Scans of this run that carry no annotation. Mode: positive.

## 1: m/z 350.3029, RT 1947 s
<masses>125.0181 132.0196 144.1178 232.0586 236.9836 290.9803 320.2918 332.2939 350.3058</masses>
<heights>2 2 2 2 2 2 100 2 65</heights>

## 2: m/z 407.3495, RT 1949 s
<masses>97.0614 111.0302 123.1249 179.0874 182.9738 191.1988 237.2231 239.1700 265.2848 277.1068 291.3532 293.3646 294.3086 295.1304 319.1530 341.2719 345.3531 347.3313 348.3337 349.2921 351.2929 364.3555 365.3746 366.2637 379.2767 389.3612 390.3492 391.2939</masses>
<heights>4 5 5 6 10 5 4 10 4 9 5 4 4 82 4 7 9 48 15 11 5 5 7 6 8 100 10 5</heights>

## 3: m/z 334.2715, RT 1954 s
<masses>83.0654 99.0832 123.1462 135.0455 141.9803 149.0918 164.0584 171.0889 180.0859 189.1174 202.2263 203.2559 204.0746 211.1075 236.1696 245.8959 255.3046 257.1863 271.2500 272.1750 275.2927 276.2669 288.3221 290.2944 292.1816 299.1973 316.3207 317.3454</masses>
<heights>21 10 19 41 29 16 8 17 14 27 78 89 6 10 10 5 23 11 9 27 10 21 80 31 13 18 100 46</heights>

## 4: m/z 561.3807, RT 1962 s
<masses>239.3039 253.2514 319.2548 325.1845 337.2763 361.3877 392.1869 435.4142 439.4831 441.3961 459.4395 461.5302 464.1051 487.3666 499.6745 501.4695 503.4951 505.3846 515.5758 516.5395 517.6732 519.2503 525.5057 532.2656 539.4565 543.5175 544.5077 553.3848</masses>
<heights>7 9 8 6 6 13 7 5 6 6 5 6 15 12 6 21 20 5 23 32 11 6 10 6 7 100 13 6</heights>

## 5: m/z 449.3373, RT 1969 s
<masses>85.1208 109.0785 123.1370 151.1466 179.1617 181.0723 229.0933 264.8230 291.1858 321.2084 327.3197 329.2439 331.3964 364.3823 376.3648 385.1279 389.4097 391.4718 393.4130 404.3704 406.3829 407.3328 408.3011 417.4856 421.3818 431.3691 432.4355 433.1676</masses>
<heights>3 5 4 2 5 3 4 4 6 5 4 5 4 3 16 3 18 14 10 14 7 7 15 4 3 100 12 3</heights>

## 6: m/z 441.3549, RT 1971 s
<masses>151.1374 189.1946 195.1504 239.2038 257.1918 259.2029 269.2099 273.1586 283.2293 293.1932 297.3482 299.9510 315.2022 327.4033 329.3585 341.0743 356.2729 357.1528 365.4521 367.3015 381.2238 382.4019 384.2155 385.3291 395.4500 396.4266 423.3935 424.4512</masses>
<heights>7 11 6 5 12 13 9 13 9 5 6 5 18 5 7 10 8 11 4 7 45 12 6 34 10 18 100 88</heights>

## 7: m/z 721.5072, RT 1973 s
<masses>184.0857 185.1364 193.1717 329.2825 335.3037 369.2625 457.4243 471.5500 515.5956 517.4961 540.3547 552.8744 559.6993 579.6823 597.6737 601.5260 623.6057 627.6074 632.2075 633.3771 636.5538 637.5747 648.4030 661.6958 663.5382 665.2533 689.8059 703.4058</masses>
<heights>100 13 16 15 16 16 16 34 17 17 15 14 18 27 31 13 30 15 17 21 71 29 15 26 37 23 19 59</heights>

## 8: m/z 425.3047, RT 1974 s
<masses>151.0410 165.1143 191.1817 211.0972 219.2144 225.2189 233.1192 267.2860 285.2252 299.3744 301.3509 309.2073 313.3079 323.3016 327.3276 341.2122 347.3936 353.6573 355.3153 365.2735 367.4218 369.2762 370.4420 382.3612 389.3467 397.3490 407.4081 408.4253</masses>
<heights>2 2 2 2 4 2 2 3 6 3 2 2 9 7 2 28 1 2 2 6 2 100 3 2 5 6 25 18</heights>

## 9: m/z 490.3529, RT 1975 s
<masses>151.0745 181.1775 204.0904 237.2523 279.1737 301.2496 311.1960 329.2470 330.4001 371.3958 391.7451 399.4394 401.3454 405.4045 409.4801 430.4035 432.5156 437.4413 453.8935 455.2042 471.4029 473.2110 481.4127 482.0342</masses>
<heights>6 1 2 2 1 2 1 10 2 1 3 1 1 6 1 2 2 2 1 21 4 100 4 1</heights>

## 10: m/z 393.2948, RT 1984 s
<masses>71.0647 72.0392 109.1450 113.1284 114.0569 122.9941 137.1215 149.0861 150.0813 151.0568 163.1480 166.9393 167.9555 169.0630 191.2174 193.2161 225.2399 233.2195 239.1485 263.2653 280.2919 281.2613 308.1112 335.3856 351.3573 357.3258 375.3905 376.4026</masses>
<heights>10 3 6 12 11 4 4 39 17 23 3 8 8 4 4 5 3 5 3 3 28 58 3 39 8 6 100 49</heights>

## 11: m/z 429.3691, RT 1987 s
<masses>208.8755 223.2323 228.1718 241.2353 297.2950 298.2993 313.1179 317.1376 318.9788 320.0302 332.2985 335.2547 341.0201 342.0652 343.8956 345.2205 355.2679 358.9706 360.1221 369.3401 371.0993 383.3609 385.3756 388.3842 402.0194 411.3142 412.3467 414.7898</masses>
<heights>11 9 9 7 10 8 7 7 100 9 9 7 89 26 18 9 7 28 9 20 22 9 9 14 12 95 38 7</heights>

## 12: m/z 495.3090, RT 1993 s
<masses>155.0303 174.9383 214.0970 247.1879 258.2568 309.3578 324.3407 339.0105 341.4054 357.7637 359.3192 410.3120 411.9902 413.3634 418.1639 435.4214 436.6887 439.2795 447.3612 448.5119 450.1545 452.4756 459.4883 460.4331 465.3401 467.4488 477.3410 478.4086</masses>
<heights>2 2 2 2 2 2 2 2 26 2 2 4 3 3 2 5 6 32 2 9 2 3 4 3 2 2 100 10</heights>

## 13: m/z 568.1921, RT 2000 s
<masses>214.0949 219.1076 238.9798 309.1628 310.3395 313.2910 371.1584 422.1696 435.4585 446.4841 464.7013 481.7620 493.4500 505.5855 507.5623 508.4330 510.4773 511.4051 519.1472 521.3281 523.5237 525.2834 531.5654 532.6859 533.3431 549.5771 550.6522 551.5721</masses>
<heights>4 3 4 6 4 3 59 4 4 4 3 4 4 26 13 8 16 3 100 7 13 5 5 4 5 29 31 37</heights>

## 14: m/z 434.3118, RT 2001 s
<masses>157.0523 163.1162 211.0307 233.0833 273.2237 291.2095 321.0177 322.0566 323.0170 324.9692 349.3640 357.2258 372.0609 374.2379 375.3032 376.4164 377.2899 378.2871 390.4334 393.4734 398.3187 399.2952 407.3336 416.3811 417.4032 418.3069 423.6819 425.8252</masses>
<heights>10 10 13 9 7 8 46 39 35 16 25 13 13 31 20 50 26 16 9 7 19 8 15 100 77 12 12 9</heights>

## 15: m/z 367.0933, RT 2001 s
<masses>95.0852 95.9214 97.1008 100.0752 109.1014 111.1168 123.1164 128.9537 137.1315 163.0723 177.2098 215.1637 248.8998 254.2488 282.2801 296.1364 349.2149 349.3447</masses>
<heights>56 33 100 31 99 71 69 40 47 27 35 33 32 48 38 39 48 60</heights>

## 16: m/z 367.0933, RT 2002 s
<masses>109.0733 123.0177 139.0934 163.1819 167.1364 170.1815 181.1310 191.1254 205.2514 209.1837 225.2321 241.2487 255.1930 268.2511 269.2190 279.1564 291.3555 307.3265 309.0826 311.2496 313.2159 323.3150 337.4159 339.3794 340.2352 349.3566 350.3508 358.2818</masses>
<heights>8 5 5 9 6 5 4 5 11 5 6 5 9 5 7 6 6 5 90 10 5 8 8 4 16 100 5 4</heights>

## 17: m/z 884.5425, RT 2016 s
<masses>385.3292 453.3151 504.4507 510.0828 557.3721 558.5897 577.9094 629.2830 687.5101 692.1405 742.9518 782.5048 783.8444 797.5725 798.6871 800.3558 802.7827 808.7243 823.8605 824.6441 825.4440 826.5958 841.9608 855.1376 857.8562 866.3749 867.4971 868.5991</masses>
<heights>26 24 12 14 15 25 11 21 24 19 12 18 31 100 11 18 18 14 27 34 18 32 11 21 22 69 24 13</heights>

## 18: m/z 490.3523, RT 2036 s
<masses>151.1464 219.2074 284.1725 301.3363 310.2766 311.1767 327.7522 329.2407 352.4319 378.3790 379.2681 388.3571 395.2454 402.2306 405.3280 406.0508 409.7404 419.4578 430.1729 432.4185 434.3484 447.5188 448.3107 454.1413 455.4062 472.4042 473.3713 481.4205</masses>
<heights>6 2 2 2 2 2 2 18 2 5 2 1 1 2 4 3 2 2 4 4 2 2 2 3 13 38 100 4</heights>

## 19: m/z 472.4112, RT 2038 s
<masses>106.9400 137.0857 176.9189 211.0232 221.0484 283.2667 295.2564 307.3092 329.3063 330.2802 346.2865 353.1160 386.3188 387.1791 412.2693 413.4130 414.4741 415.3969 416.3314 417.2292 426.3823 427.4583 436.2553 437.4928 440.4536 444.3974 454.4937 455.3292</masses>
<heights>10 5 9 7 5 6 7 7 10 6 10 9 12 14 6 5 5 10 17 48 9 22 9 26 8 9 51 100</heights>

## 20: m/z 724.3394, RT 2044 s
<masses>184.0356 339.8132 354.0918 364.4075 425.3358 503.4451 552.5877 583.6378 599.6886 600.6324 601.5657 608.8330 625.8940 626.5947 639.3144 647.4883 664.4977 666.5093 668.5085 677.8279 678.5786 691.7629 695.0475 705.6762 706.6042 707.5511 708.2077 715.7566</masses>
<heights>22 11 9 12 15 7 10 23 100 11 10 7 9 10 19 10 14 15 30 7 42 8 14 8 43 78 6 10</heights>

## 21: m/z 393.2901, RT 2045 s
<masses>109.1025 113.1105 114.0540 148.9444 150.0031 151.0345 165.1894 167.0964 169.0074 189.2043 203.1545 249.2963 279.2708 280.2361 281.2278 286.2306 291.2652 309.1700 323.1998 333.4044 335.3058 337.3872 349.3175 350.2706 351.4082 361.4227 375.4506 376.3812</masses>
<heights>6 14 5 25 30 19 12 11 8 5 4 4 8 31 28 5 8 7 7 14 28 9 5 6 21 8 100 46</heights>

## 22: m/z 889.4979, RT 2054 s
<masses>407.2524 487.1863 505.2686 871.6013</masses>
<heights>10 3 100 11</heights>

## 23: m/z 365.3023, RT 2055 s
<masses>109.0673 123.0826 137.0619 150.9479 161.1875 165.1401 196.9416 205.2087 207.1362 209.0364 211.1663 219.1849 221.1440 237.2281 247.1791 267.3225 281.2594 290.1871 291.3614 305.2748 307.2477 309.3693 319.3909 320.3883 327.0370 329.3283 347.3361 348.2688</masses>
<heights>8 7 7 11 5 10 5 5 7 6 5 9 5 5 6 6 12 5 9 21 17 8 16 5 4 17 100 21</heights>

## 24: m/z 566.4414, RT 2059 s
<masses>230.1233 293.1853 296.2523 327.1401 338.3381 369.3331 381.1592 429.4106 448.2545 449.2928 451.7687 452.4464 455.7210 462.4421 463.4644 466.1016 481.4309 486.4157 493.1419 503.7043 506.3660 508.5378 521.5251 525.4114 530.2874 531.5582 548.4463 549.5831</masses>
<heights>3 2 2 2 2 100 3 2 6 3 2 2 3 2 2 2 5 2 2 5 2 2 5 2 7 7 27 14</heights>

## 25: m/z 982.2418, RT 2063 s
<masses>339.1272 340.0881 369.3398 430.2213 433.0928 572.4602 580.5119 607.5035 608.4052 623.9788 626.3528 627.5168 628.4199 715.5409 839.0627 858.7216 895.7493 896.6084 897.4951 919.2179 939.0472 951.5142 956.4631 965.1743</masses>
<heights>2 18 1 1 2 1 2 2 100 1 61 5 2 1 2 1 2 1 4 1 2 3 1 8</heights>

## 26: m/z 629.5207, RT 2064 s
<masses>363.2736 364.2811 388.2817 431.3363 444.3450 461.3343 475.3988 487.3985 500.4056 517.3970 543.4609 555.4629 556.4669 557.4764 614.4995 629.5221</masses>
<heights>2 1 1 17 1 2 8 2 1 34 8 1 1 1 2 100</heights>

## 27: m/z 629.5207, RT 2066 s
<masses>362.2781 364.3241 431.3780 461.3975 475.4903 476.4889 487.4791 500.5480 517.4918 518.4717 543.5032 571.5417 573.5964 599.6351 614.6357</masses>
<heights>1 4 23 6 7 2 8 1 100 3 16 1 1 2 1</heights>

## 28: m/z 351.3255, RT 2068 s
<masses>95.0852 97.1011 107.0850 109.1010 111.1167 113.0594 121.1014 123.0805 123.1168 135.1165 137.0959 137.1325 141.0906 151.1481 165.1273 165.1637 179.1432 179.1799 183.1381 189.1642 193.1590 207.1746 207.2122 221.2277 249.2202 263.2365 315.3044 333.3148</masses>
<heights>66 39 11 76 26 27 14 11 82 11 24 100 12 46 21 26 19 23 66 12 19 17 12 19 15 14 12 47</heights>

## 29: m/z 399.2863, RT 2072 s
<masses>129.0390 179.2332 189.1797 199.1033 217.2059 219.1849 223.2194 225.0939 235.2617 241.2315 247.2622 255.1757 267.2537 271.1855 273.2870 296.1960 299.1806 301.2770 323.3414 329.2404 339.3600 343.2440 355.1726 356.7192 357.6769 371.4258 381.2889 382.2507</masses>
<heights>4 2 1 11 3 3 2 2 3 2 3 17 3 2 4 2 100 3 2 4 14 3 4 2 2 3 40 9</heights>

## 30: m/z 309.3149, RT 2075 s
<masses>79.0920 85.1016 95.0977 97.0249 111.1309 117.1357 125.1013 139.0477 141.0058 151.1020 179.1815 183.0506 191.1379 195.1357 203.1882 205.2310 219.9090 221.1757 227.7617 248.2863 250.2049 251.2638 252.1862 266.3354 267.2083 273.3178 291.2822 292.3061</masses>
<heights>3 3 23 30 12 3 4 5 4 12 4 3 5 5 5 4 3 7 4 3 7 10 3 3 10 8 100 12</heights>

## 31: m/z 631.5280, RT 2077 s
<masses>363.2751 364.2794 431.3347 432.3401 433.3421 462.3311 463.3424 475.4009 476.4029 477.4047 488.4014 489.4013 517.3973 518.4007 519.4036 544.4644 545.4694 558.4791 613.5186 615.5062 616.5049 631.5298</masses>
<heights>1 1 2 7 4 1 1 3 9 4 1 1 2 14 12 3 3 1 1 1 1 100</heights>

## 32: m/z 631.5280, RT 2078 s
<masses>363.3810 364.3511 365.3102 431.3807 432.4224 433.4252 462.4060 463.4370 475.4997 476.4757 477.5043 487.5068 488.4961 489.5223 501.4697 517.4959 518.4767 519.4777 543.5524 544.5454 545.5545 558.5599 575.5294 600.6367 601.6489 613.6602 615.6538 616.6608</masses>
<heights>1 3 3 10 26 12 6 3 4 14 5 1 7 6 2 21 100 86 3 15 11 2 2 2 3 2 2 2</heights>

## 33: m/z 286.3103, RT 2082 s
<masses>71.0173 124.0392 135.0319 147.0998 175.1016 177.0474 181.0014 187.1759 188.1211 194.1180 200.1280 205.0359 213.1896 215.1783 225.0435 227.1750 230.2214 232.1684 244.2701 256.2417 257.2036 258.2951 268.2838 269.2455</masses>
<heights>3 4 2 3 1 2 2 2 2 1 1 3 2 5 10 5 4 3 3 1 2 2 100 29</heights>

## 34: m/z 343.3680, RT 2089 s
<masses>106.9820 135.0421 136.9766 163.0958 179.1284 197.0236 203.1682 204.8719 209.1627 211.2335 225.2156 227.1373 238.2166 240.2870 243.1839 255.1679 270.1779 273.3224 279.1523 285.2691 287.2830 296.3196 297.2873 299.1256 301.1612 316.2140 325.3423 326.3676</masses>
<heights>12 5 30 4 3 15 14 12 3 9 9 6 3 100 15 15 10 7 6 16 11 8 6 27 10 14 67 21</heights>

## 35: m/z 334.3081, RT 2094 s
<masses>120.1536 123.0778 125.1042 133.0312 150.9819 191.0804 202.1877 210.2325 223.2159 246.1536 249.9827 263.3057 288.1960 290.8923 293.9206 316.3921 317.2036</masses>
<heights>8 52 9 11 8 15 21 36 18 40 22 26 12 22 33 100 38</heights>

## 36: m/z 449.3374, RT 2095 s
<masses>124.9919 137.0873 149.1531 153.0894 155.0069 165.1568 235.2791 253.1722 261.2050 263.3216 285.3360 317.3788 318.2998 330.2003 363.4092 365.1405 371.1951 387.2545 390.2520 391.3469 403.4307 404.3789 405.1882 421.4300 423.3559 430.0631 432.4248 433.3276</masses>
<heights>27 47 31 61 23 29 25 33 32 24 46 45 34 30 28 39 28 55 26 62 52 100 27 41 37 31 87 26</heights>

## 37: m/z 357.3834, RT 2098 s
<masses>109.0588 115.0950 149.1523 170.1911 181.9203 183.1558 189.1714 199.1890 209.2608 211.1453 245.2890 255.2762 269.0686 271.1649 272.0871 275.0896 287.1600 295.1241 297.2804 299.2256 313.1259 315.2896 316.3468 320.0642 327.1736 330.3687 339.4203 349.3553</masses>
<heights>5 5 16 6 9 6 13 15 4 4 42 7 11 14 21 10 19 11 16 6 5 18 8 3 11 14 100 12</heights>

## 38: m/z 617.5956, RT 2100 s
<masses>243.2416 319.0395 320.3353 364.2478 382.6701 389.3937 419.8816 420.7390 432.2682 449.4732 454.5289 479.5446 504.4640 511.3315 532.3689 533.4224 557.4469 559.6038 560.6005 572.5340 573.8782 581.6342 582.4769 599.6917 600.5286 601.4618 608.8193 612.1714</masses>
<heights>2 2 100 2 3 3 9 2 3 2 2 2 2 2 4 5 3 5 3 4 3 3 4 18 5 5 6 4</heights>

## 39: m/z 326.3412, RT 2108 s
<masses>71.0030 85.0900 127.0136 169.0938 174.9256 193.1575 194.2398 197.2281 199.9241 223.1395 224.1017 239.2844 250.9957 263.1879 266.1920 267.0882 268.0779 269.3226 272.2061 281.2496 282.1268 283.3178 284.3179 285.2247 291.0863 294.2495 308.3203 309.1806</masses>
<heights>3 4 5 4 14 4 5 3 10 4 3 8 100 5 7 17 12 5 5 5 5 5 59 10 6 8 36 10</heights>

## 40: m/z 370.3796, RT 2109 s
<masses>111.0876 113.0616 128.9909 132.9211 134.9858 147.0546 167.1677 177.1382 189.1234 191.1751 203.1381 223.1405 231.2163 241.1562 245.1342 251.2032 259.1853 268.2590 281.3176 285.3054 299.3312 311.2846 313.3697 315.2389 327.3524 329.2295 354.9418 355.9354</masses>
<heights>6 3 35 8 4 34 3 8 2 2 5 2 8 32 2 2 100 20 3 2 3 6 2 7 11 2 67 5</heights>

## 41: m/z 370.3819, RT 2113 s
<masses>110.0649 111.0998 118.0134 122.9749 136.9870 163.1614 167.0889 179.1057 191.1291 203.1486 244.2112 260.2985 265.2957 281.3290 286.2533 293.1500 296.3715 298.3229 309.3297 311.2723 312.8351 317.3922 328.2007 335.4145 352.3772 353.3397 355.1849 362.3826</masses>
<heights>2 1 2 2 2 2 2 1 2 1 1 1 1 2 2 2 7 3 1 2 2 2 1 11 100 11 6 1</heights>

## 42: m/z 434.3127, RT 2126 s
<masses>126.9946 276.0781 305.7567 308.3778 320.9052 322.9232 324.8629 329.1096 338.3741 351.8745 353.0703 355.3159 371.4305 374.2564 375.2865 376.4016 377.4160 378.3602 388.4603 389.2438 399.2933 407.1884 413.8716 416.3559 417.4335 418.3896 425.0187 425.8358</masses>
<heights>4 4 6 7 24 45 9 7 4 5 5 7 7 21 11 23 6 8 28 4 5 6 7 100 48 6 5 5</heights>

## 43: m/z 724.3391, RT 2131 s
<masses>184.0822 291.3518 364.3308 452.3781 501.6871 531.6394 532.9680 599.5322 600.6024 625.6302 630.5228 633.7545 637.8419 639.3145 640.2000 643.9611 647.5516 648.4920 664.5115 665.5466 666.6505 679.6197 689.4103 691.3854 692.6416 705.5414 706.4990 707.5869</masses>
<heights>15 11 26 8 11 31 11 66 49 15 11 7 10 16 14 9 9 10 42 13 29 15 10 18 24 13 77 100</heights>

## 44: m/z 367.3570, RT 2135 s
<masses>94.9664 109.1210 111.0671 123.1308 137.0388 139.0889 149.1514 163.0174 165.1253 181.0647 191.2040 205.1703 211.1979 225.2410 226.2745 240.1935 241.1944 283.1799 291.2742 307.2696 309.0231 311.2006 321.3895 331.3779 339.9178 348.7316 349.4026 350.2570</masses>
<heights>6 7 6 5 11 7 11 5 5 7 8 5 5 9 5 7 7 6 6 11 73 10 9 18 30 7 100 5</heights>

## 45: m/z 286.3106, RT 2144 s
<masses>100.1063 105.0353 138.8954 166.1617 167.0989 177.1467 187.1783 189.1284 198.1356 200.2324 203.1753 212.2414 213.1066 223.0428 225.0310 226.2607 227.8118 240.1796 241.2691 244.2866 251.2772 268.3139 269.2646 270.3023</masses>
<heights>2 5 5 5 1 10 2 1 6 2 6 6 4 5 3 16 15 5 4 13 3 100 76 2</heights>

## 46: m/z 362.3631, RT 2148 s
<masses>121.0810 123.0288 132.0005 159.1156 170.1196 203.2123 205.2474 228.0641 241.2421 247.1250 250.1597 260.2951 270.2106 274.3315 277.9296 289.1714 291.2103 299.2918 301.8446 303.3739 304.0960 305.0980 318.2497 319.3523 326.3744 327.2563 334.3516 344.4144</masses>
<heights>10 8 6 6 19 7 11 8 6 5 7 14 33 6 20 8 11 16 9 8 32 10 5 15 8 5 5 100</heights>

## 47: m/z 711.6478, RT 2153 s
<masses>309.3159 367.2696 375.2292 381.1256 433.2979 460.4150 507.3487 524.2096 542.3983 587.6161 589.5684 613.6258 627.3425 630.3616 635.4885 636.2306 637.4357 648.8343 651.4400 652.6404 653.6424 666.6581 667.8158 680.6824 693.6366 694.5138 697.2887 711.6429</masses>
<heights>16 31 20 17 15 16 14 12 20 23 19 27 36 17 16 20 18 11 13 43 46 33 23 15 72 29 17 100</heights>

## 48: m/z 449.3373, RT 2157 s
<masses>123.0862 137.1540 149.1037 163.1071 179.2160 181.2017 219.2007 255.1841 259.2195 266.1752 289.1501 337.3539 349.4339 361.4131 365.3525 376.4033 385.9532 389.4153 390.3856 395.8467 403.4191 404.3451 405.4262 407.3520 413.4865 431.4082 432.4606 433.3043</masses>
<heights>9 5 5 3 7 4 4 3 3 3 5 5 3 3 6 11 3 36 6 3 3 3 6 8 7 100 18 6</heights>

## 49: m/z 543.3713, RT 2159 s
<masses>209.2119 241.2097 292.1605 304.1195 324.6593 335.2727 407.3268 412.3134 429.3214 441.4301 456.5436 458.2756 461.4292 467.2637 480.3247 483.2892 485.5444 487.4190 495.5241 496.4095 500.5075 508.2591 512.7778 514.1726 525.3897 526.4613 527.4886 535.1152</masses>
<heights>21 10 7 6 7 7 9 17 8 22 6 10 7 18 9 25 22 39 15 23 9 70 8 15 82 100 7 12</heights>

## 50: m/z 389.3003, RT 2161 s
<masses>104.9639 123.1171 132.1346 135.0815 151.1319 177.1858 179.1882 189.0862 203.2168 205.2089 221.1809 231.1871 279.3033 287.0543 300.8172 305.2550 307.0649 317.3746 319.2851 329.3093 330.1424 331.3058 345.9315 347.3577 371.4153 372.3122 373.2430 387.3900</masses>
<heights>8 11 11 11 5 8 6 19 20 9 9 6 10 7 16 11 8 8 6 9 6 26 6 15 100 45 6 10</heights>

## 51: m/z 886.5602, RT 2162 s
<masses>289.2741 349.7439 387.3366 480.3689 483.4164 485.3548 488.2595 500.2668 509.3051 509.9680 531.6012 559.3837 561.4510 572.6050 626.7020 654.2114 683.8592 778.6123 795.7630 799.8574 802.5276 812.5621 827.7216 828.7440 829.8019 854.1671 868.8677 869.8288</masses>
<heights>7 14 8 9 5 64 5 7 100 6 8 10 6 6 28 6 10 14 7 12 10 25 7 14 10 17 13 9</heights>

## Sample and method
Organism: Homo sapiens
Mass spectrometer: LTQ Orbitrap Velos
Study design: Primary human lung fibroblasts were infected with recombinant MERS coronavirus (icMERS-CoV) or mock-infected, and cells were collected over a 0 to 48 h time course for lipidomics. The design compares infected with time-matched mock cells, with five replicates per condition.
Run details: time: 24 h; material: primary lung fibroblasts; method: lipidomics LC-MS/MS, positive mode, HSS T3, LTQ Orbitrap Velos; treatment: icMERS-CoV infection
Project: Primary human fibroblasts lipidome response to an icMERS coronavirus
